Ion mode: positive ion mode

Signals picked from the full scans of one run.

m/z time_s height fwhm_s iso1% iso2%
562.535 1051 5.3e1 5 - -
536.520 1051 4.5e1 9 - -
588.558 1051 4.2e1 4 - -
579.567 1051 3.6e1 14 - -
600.546 1051 3.0e1 6 - -
557.466 1051 2.9e1 8 - -
599.517 1051 1.8e1 4 - -
730.734 1051 1.7e1 4 - -
304.980 1051 1.5e1 6 - -
590.564 1052 6.1e1 11 - -
646.633 1052 5.3e1 22 - -
621.609 1052 4.8e1 3 - -
644.614 1052 4.3e1 6 - -
574.542 1052 4.2e1 7 - -
593.583 1052 3.4e1 9 - -
339.353 1052 2.4e1 3 - -
492.453 1052 2.4e1 7 - -
528.430 1052 2.1e1 7 - -
639.549 1052 2.1e1 5 - -
612.549 1052 1.7e1 7 - -
355.294 1052 1.6e1 4 - -
401.291 1052 3.8e1 6 - -
605.590 1052 3.8e1 5 - -
534.506 1052 3.7e1 8 - -
313.239 1052 3.4e1 9 - -
763.538 1052 3.1e1 5 - -
553.551 1052 3.0e1 6 - -
690.691 1052 3.0e1 6 - -
962.583 1052 2.6e1 7 - -
652.671 1052 2.6e1 3 - -
273.170 1052 2.3e1 4 - -
661.655 1052 1.9e1 5 - -
441.315 1052 1.6e1 8 - -
454.375 1052 1.4e1 6 - -
568.585 1053 4.6e1 8 - -
508.487 1053 3.8e1 9 - -
635.635 1053 3.7e1 9 - -
674.653 1053 3.7e1 6 - -
677.689 1053 2.2e1 5 - -
545.491 1053 2.1e1 11 - -
506.467 1053 1.9e1 6 - -
576.552 1053 5.0e1 13 - -
582.605 1053 4.5e1 5 - -
678.685 1053 4.0e1 8 - -
591.567 1053 3.3e1 11 - -
510.504 1053 3.3e1 6 - -
357.265 1053 3.3e1 9 - -
705.526 1053 2.4e1 5 - -
492.463 1053 2.0e1 6 - -
452.411 1053 1.9e1 5 - -
674.669 1054 4.3e1 4 - -
662.674 1054 3.9e1 5 - -
593.595 1054 3.1e1 4 - -
675.534 1054 2.4e1 4 - -
518.475 1054 2.1e1 6 - -
504.463 1054 1.7e1 4 - -
532.490 1054 3.3e1 4 - -
341.937 1054 2.8e1 9 - -
702.707 1054 2.6e1 5 - -
647.648 1054 2.4e1 4 - -
112.092 1054 2.1e1 11 - -
515.429 1054 1.8e1 5 - -
610.627 1055 4.5e1 9 - -
562.540 1055 4.3e1 5 - -
607.598 1055 3.7e1 12 - -
102.130 1055 3.5e1 36 - -
413.276 1055 3.0e1 4 - -
399.318 1055 3.0e1 4 - -
551.538 1055 2.8e1 5 - -
339.357 1055 2.2e1 6 - -
535.506 1055 2.1e1 3 - -
689.543 1055 1.7e1 5 - -
602.566 1055 4.9e1 11 - -
313.244 1055 3.3e1 11 - -
401.295 1055 3.2e1 5 - -
633.627 1055 3.2e1 7 - -
385.297 1055 2.9e1 5 - -
406.332 1055 2.7e1 10 - -
415.308 1055 2.1e1 5 - -
371.280 1055 2.0e1 3 - -
500.530 1055 1.9e1 3 - -
445.320 1056 4.6e1 4 - -
357.271 1056 4.1e1 9 - -
510.508 1056 3.1e1 6 - -
615.544 1056 2.8e1 4 - -
494.475 1056 2.7e1 21 - -
533.474 1056 2.5e1 3 - -
684.639 1056 2.3e1 5 - -
691.520 1056 2.1e1 6 - -
492.444 1056 2.0e1 5 - -
592.582 1056 6.3e1 7 - -
616.581 1056 4.3e1 11 - -
145.991 1056 4.1e1 5 - -
621.621 1056 3.7e1 10 - -
574.538 1056 3.3e1 2 - -
129.992 1056 3.0e1 14 - -
718.727 1056 1.7e1 5 - -
327.261 1056 1.4e1 5 - -
603.562 1057 3.6e1 7 - -
232.024 1057 2.2e1 6 - -
